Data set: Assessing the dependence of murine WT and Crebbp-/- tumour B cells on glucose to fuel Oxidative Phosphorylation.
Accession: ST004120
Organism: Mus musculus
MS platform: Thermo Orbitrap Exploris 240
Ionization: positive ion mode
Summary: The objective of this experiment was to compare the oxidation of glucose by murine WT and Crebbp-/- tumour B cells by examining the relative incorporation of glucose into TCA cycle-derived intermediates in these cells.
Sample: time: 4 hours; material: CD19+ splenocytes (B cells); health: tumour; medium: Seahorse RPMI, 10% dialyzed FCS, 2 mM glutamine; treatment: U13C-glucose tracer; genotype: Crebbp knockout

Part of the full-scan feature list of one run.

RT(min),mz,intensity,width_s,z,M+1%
8.37,427.106,5.3e6,7,1,11
8.37,202.078,2.4e6,66,-,-
8.37,134.045,2.0e6,3,-,-
8.39,395.161,1.9e7,12,1,13
8.45,262.051,9.4e6,16,1,5
8.46,134.045,1.1e7,8,1,8
8.48,194.085,1.3e6,14,-,-
8.48,112.087,1.3e6,6,-,-
8.54,185.077,3.6e6,7,-,-
8.56,104.071,4.9e6,17,-,-
8.59,194.118,1.6e6,16,-,-
8.59,112.087,1.5e6,8,-,-
8.62,104.071,5.2e6,5,-,-
8.62,234.077,4.4e6,12,1,9
8.65,104.071,4.8e6,5,-,-
8.65,445.165,1.4e6,20,1,14
8.73,100.076,5.2e6,11,-,-
8.75,399.145,3.7e6,15,1,18
8.75,404.161,1.3e6,15,1,35
8.83,194.118,1.4e6,9,-,-
8.89,194.118,1.4e6,13,-,-
8.95,428.037,3.3e6,10,1,12
8.95,433.054,1.6e6,10,1,27
8.95,112.087,1.4e6,31,1,7
8.97,104.071,4.9e6,20,-,-
8.98,239.125,3.3e6,11,1,20
9.04,100.076,5.3e6,19,-,-
9.06,142.026,7.7e6,6,1,2
9.06,424.065,2.4e6,6,1,8
9.07,283.046,4.9e6,7,1,5
9.07,353.114,3.1e6,7,1,10
9.07,214.091,3.1e6,14,1,8
9.09,194.085,1.3e6,6,-,-
9.10,194.118,1.3e6,13,-,-
9.12,100.076,5.4e6,3,-,-
9.24,416.861,2.3e6,16,1,5
9.29,202.078,1.4e6,23,-,-
9.35,194.118,1.2e6,6,-,-
9.38,100.076,5.3e6,4,-,-
9.41,214.091,1.6e6,19,-,-
9.46,194.118,1.3e6,6,1,2
9.47,100.076,5.4e6,23,-,-
9.52,104.071,1.9e6,20,-,-
9.58,184.073,1.3e6,7,-,-
9.66,194.118,1.3e6,17,-,-
9.75,214.091,2.4e6,18,-,-
9.78,104.071,2.6e6,19,-,-
9.81,104.107,1.3e6,9,1,6
9.84,212.095,5.2e7,143,-,-
9.84,214.091,2.4e6,7,-,-
9.84,508.003,2.3e6,20,1,13
9.86,100.076,5.6e6,23,-,-
9.88,202.078,1.5e6,24,-,-
9.89,194.118,1.3e6,6,-,-
9.92,104.071,2.7e6,5,-,-
9.95,214.091,2.2e6,5,-,-
9.95,112.087,1.3e6,11,-,-
10.00,171.113,3.1e6,67,-,-
10.00,214.091,2.4e6,6,-,-
10.00,194.118,1.5e6,7,-,-
10.25,104.071,3.2e6,32,-,-
10.45,100.076,5.5e6,16,-,-
10.48,194.118,1.4e6,42,-,-
10.56,104.071,3.2e6,10,-,-
10.64,104.071,3.0e6,3,-,-
10.82,100.076,5.5e6,15,-,-
10.88,234.077,1.7e6,63,-,-
10.88,194.118,1.3e6,8,-,-
10.96,104.071,3.2e6,12,-,-
10.98,194.118,1.2e6,9,-,-
10.99,189.160,1.2e6,10,1,9
11.06,112.087,1.4e6,69,-,-
11.09,104.071,3.3e6,9,-,-
11.31,234.077,2.1e6,31,-,-
11.33,112.087,1.3e6,36,-,-
11.44,100.076,5.6e6,14,-,-
11.47,104.071,3.2e6,13,-,-
11.54,104.071,3.2e6,13,-,-
11.54,214.091,1.7e6,11,-,-
11.54,194.118,1.3e6,11,-,-
11.55,234.077,2.2e6,11,-,-
11.65,234.077,2.4e6,4,-,-
11.70,234.077,2.3e6,4,-,-
11.71,100.076,5.6e6,16,-,-
11.78,234.077,2.4e6,7,-,-
11.89,194.118,1.2e6,13,-,-
11.91,100.076,5.5e6,4,-,-
11.94,214.091,1.7e6,10,-,-
11.97,202.078,1.4e6,10,-,-
11.99,104.071,2.8e6,5,-,-
12.02,234.077,2.6e6,13,-,-
12.10,104.071,2.9e6,13,-,-
12.10,194.118,1.2e6,8,-,-
12.12,214.091,1.7e6,8,-,-
12.15,202.078,1.4e6,7,-,-
12.17,234.077,2.8e6,8,-,-
12.23,214.091,1.7e6,8,-,-
12.23,202.078,1.4e6,8,-,-
12.28,194.118,1.2e6,8,-,-
12.38,104.071,2.7e6,16,-,-
12.38,234.077,2.7e6,6,-,-
12.39,194.118,1.2e6,6,-,-
12.51,100.076,5.9e6,18,-,-
12.54,175.119,4.1e7,7,1,7
12.54,176.122,2.7e6,15,1,3
12.54,112.087,1.3e6,15,-,-
12.59,386.207,2.8e6,13,1,14
12.61,212.095,3.6e7,15,-,-
12.61,171.113,2.2e6,7,-,-
12.61,214.091,1.7e6,28,1,9
12.62,100.076,5.8e6,3,-,-
12.62,194.118,1.2e6,13,-,-
12.64,202.078,1.5e6,30,-,-
12.70,171.113,2.2e6,9,-,-
12.75,104.071,2.4e6,14,-,-
12.75,234.077,2.4e6,8,-,-
12.77,100.076,5.7e6,7,-,-
12.86,104.071,2.5e6,13,-,-
12.86,202.078,1.3e6,15,-,-
12.88,234.077,2.7e6,7,-,-
12.88,171.113,2.3e6,15,-,-
12.88,214.091,1.7e6,17,-,-
12.91,100.076,5.8e6,6,-,-
13.02,234.077,2.8e6,11,-,-
13.06,212.095,3.6e7,15,-,-
13.06,104.071,2.5e6,10,-,-
13.09,100.076,5.7e6,4,-,-
13.09,104.071,2.4e6,7,-,-
13.12,100.076,5.3e6,4,1,6
13.15,100.076,5.9e6,11,1,6
13.20,202.078,1.4e6,13,-,-
13.23,234.077,2.9e6,12,-,-
13.25,104.071,2.4e6,6,-,-
13.27,212.095,3.8e7,7,-,-
13.27,214.091,1.8e6,13,-,-
13.28,104.071,2.5e6,3,-,-
13.28,194.118,1.3e6,17,-,-
13.31,100.076,5.7e6,5,-,-
13.33,104.071,2.2e6,5,-,-
13.34,214.091,1.6e6,5,-,-
13.39,171.113,2.2e6,15,-,-
13.41,234.077,2.9e6,16,-,-
13.41,214.091,1.7e6,10,-,-
13.44,104.071,2.3e6,7,-,-
13.46,212.095,3.7e7,15,-,-
13.46,202.078,1.3e6,15,-,-
13.52,100.076,5.9e6,16,-,-
13.52,104.071,2.3e6,11,-,-
13.56,202.078,1.4e6,8,-,-
13.59,212.095,3.5e7,8,-,-
13.61,100.076,5.7e6,6,-,-
13.61,214.091,1.7e6,8,-,-
13.70,212.095,3.9e7,15,-,-
13.70,171.113,2.3e6,15,-,-
13.70,214.091,1.9e6,15,1,7
13.70,112.087,1.3e6,129,-,-
13.78,234.077,2.9e6,9,-,-
13.85,234.077,3.0e6,4,-,-
13.85,104.071,2.2e6,10,-,-
13.87,100.076,5.8e6,6,1,6
13.93,100.076,5.9e6,22,-,-
13.95,212.095,3.5e7,4,-,-
13.95,234.077,3.1e6,10,-,-
13.95,214.091,1.6e6,8,-,-
14.06,212.095,3.6e7,9,-,-
14.06,171.113,2.1e6,11,-,-
14.06,104.071,2.1e6,4,-,-
14.10,100.076,6.0e6,19,-,-
14.19,202.078,1.4e6,40,-,-
14.23,104.071,2.1e6,27,-,-
14.28,100.076,5.6e6,5,-,-
14.31,214.091,1.7e6,20,-,-
14.34,171.113,2.1e6,18,-,-
14.41,234.077,3.3e6,6,-,-
14.41,214.091,1.7e6,20,-,-
14.42,212.095,3.6e7,31,-,-
14.44,202.078,1.4e6,22,-,-
14.55,234.077,3.6e6,12,-,-
14.62,171.113,1.9e6,6,-,-
14.67,212.095,3.2e7,11,-,-
14.67,100.076,5.9e6,11,-,-
14.68,104.071,1.6e6,11,-,-
14.80,234.077,3.5e6,9,-,-
14.80,171.113,2.1e6,8,-,-
14.86,104.071,1.3e6,9,-,-
14.88,202.078,1.3e6,7,-,-
14.89,100.076,6.4e6,14,-,-
14.91,234.918,2.7e6,6,-,-
14.91,128.954,2.6e6,8,-,-
14.95,128.954,6.9e6,3,-,-
15.02,100.076,6.5e6,20,-,-
15.11,234.077,3.3e6,30,-,-
15.12,128.954,9.6e7,4,-,-
15.14,168.946,4.2e7,15,-,-
15.14,402.883,1.2e7,12,1,5
15.14,424.865,9.9e6,12,1,5
15.14,486.865,7.6e6,12,1,7
15.14,464.883,6.4e6,12,1,6
15.14,632.848,6.1e6,12,1,9
15.14,380.901,5.8e6,12,1,6
